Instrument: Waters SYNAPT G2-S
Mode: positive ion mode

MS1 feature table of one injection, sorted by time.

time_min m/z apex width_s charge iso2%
12.00 712.5088 1.4e3 24 - -
12.00 763.5017 1.2e3 62 - -
12.00 751.6266 1.1e3 49 - -
12.00 714.5792 9.8e2 28 - -
12.00 771.5525 9.8e2 24 - -
12.06 711.5665 3.1e3 40 - -
12.06 383.3280 2.1e3 37 - -
12.06 701.5164 1.6e3 28 1 -
12.06 748.5337 1.2e3 45 - -
12.06 726.6148 1.0e3 20 - -
12.14 726.5504 3.4e3 45 - -
12.14 755.5895 2.9e3 20 - -
12.14 734.6417 1.6e3 57 - -
12.14 770.6086 1.3e3 69 - -
12.14 713.5786 1.1e3 40 - -
12.20 727.5370 2.9e3 44 - -
12.20 748.6074 1.2e3 52 - -
12.20 757.5827 1.2e3 57 - -
12.20 682.6079 1.1e3 40 - -
12.20 750.5067 1.1e3 25 - -
12.28 717.5000 1.5e3 37 1 -
12.28 138.1024 1.4e3 209 - -
12.28 788.6202 1.3e3 33 - -
12.28 703.4988 1.3e3 74 - -
12.28 725.5900 1.2e3 37 - -
12.28 130.0650 1.2e3 123 - -
12.28 399.2477 1.0e3 32 - -
12.34 749.5404 3.7e3 20 1 -
12.34 733.5721 3.2e3 29 - -
12.34 711.5569 2.0e3 65 - -
12.34 759.5633 1.8e3 29 - -
12.34 698.5992 1.5e3 20 - -
12.34 645.5400 1.5e3 17 - -
12.34 711.5816 1.4e3 40 - -
12.34 766.6205 1.1e3 52 - -
12.34 741.5798 9.2e2 32 - -
12.42 663.4482 1.0e4 15 1 -
12.42 719.5285 4.0e3 42 1 -
12.42 756.6413 3.3e3 29 1 -
12.42 726.6309 3.3e3 37 1 -
12.42 727.5464 2.9e3 89 1 -
12.42 691.4837 2.3e3 25 1 -
12.42 712.5677 2.1e3 54 - -
12.42 187.1254 1.3e3 167 - -
12.42 775.5627 1.2e3 54 - -
12.42 754.6133 1.0e3 52 - -
12.42 767.5144 1.0e3 25 - -
12.42 815.5756 9.0e2 33 - -
12.48 712.5975 1.9e3 64 - -
12.48 125.1071 1.8e3 222 - -
12.48 705.5681 1.8e3 111 - -
12.48 781.6508 1.3e3 66 - -
12.48 733.6551 1.1e3 52 - -
12.48 761.6038 1.0e3 65 - -
12.54 743.5176 4.8e3 40 - -
12.54 734.5656 1.9e3 49 - -
12.54 717.5722 1.6e3 52 - -
12.54 710.6035 1.3e3 65 1 -
12.54 708.5943 1.3e3 20 - -
12.54 710.5731 1.2e3 37 - -
12.54 725.6057 1.1e3 40 - -
12.54 663.5283 1.0e3 40 - -
12.62 701.5371 6.6e3 29 1 -
12.62 717.5117 5.5e3 24 1 40
12.62 724.6158 5.0e3 20 1 -
12.62 679.5590 1.5e3 54 - -
12.62 741.5600 1.3e3 17 - -
12.62 760.5489 1.2e3 45 1 -
12.62 721.5316 9.9e2 57 - -
12.62 814.6882 9.5e2 29 - -
12.62 368.4231 9.0e2 94 - -
12.67 725.5397 3.0e3 25 - -
12.67 696.5768 2.6e3 54 - -
12.67 123.0915 2.3e3 235 - -
12.67 740.6445 2.0e3 40 1 -
12.67 158.0961 2.0e3 94 - -
12.67 731.5164 1.4e3 65 - -
12.67 741.5320 1.4e3 25 - -
12.67 150.1024 1.3e3 61 - -
12.67 773.5317 1.2e3 65 - -
12.67 764.6104 1.2e3 94 - -
12.67 729.5556 1.2e3 52 1 -
12.67 759.5787 1.1e3 33 - -
12.67 823.6776 1.1e3 29 - -
12.67 175.1317 1.1e3 123 - -
12.67 785.5564 1.0e3 32 - -
12.67 245.0987 1.0e3 114 - -
12.67 774.5530 1.0e3 49 - -
12.67 144.0804 9.9e2 118 - -
12.67 722.5948 9.7e2 32 - -
12.67 762.6049 9.5e2 45 - -
12.67 326.3765 9.1e2 65 - -
12.75 692.5926 3.5e3 37 - -
12.75 724.6039 2.1e3 57 - -
12.75 741.5112 2.1e3 21 - -
12.75 779.5027 1.5e3 32 - -
12.75 734.5871 1.5e3 65 - -
12.75 744.5907 1.2e3 29 - -
12.75 722.5852 1.1e3 62 - -
12.75 774.5384 1.1e3 33 - -
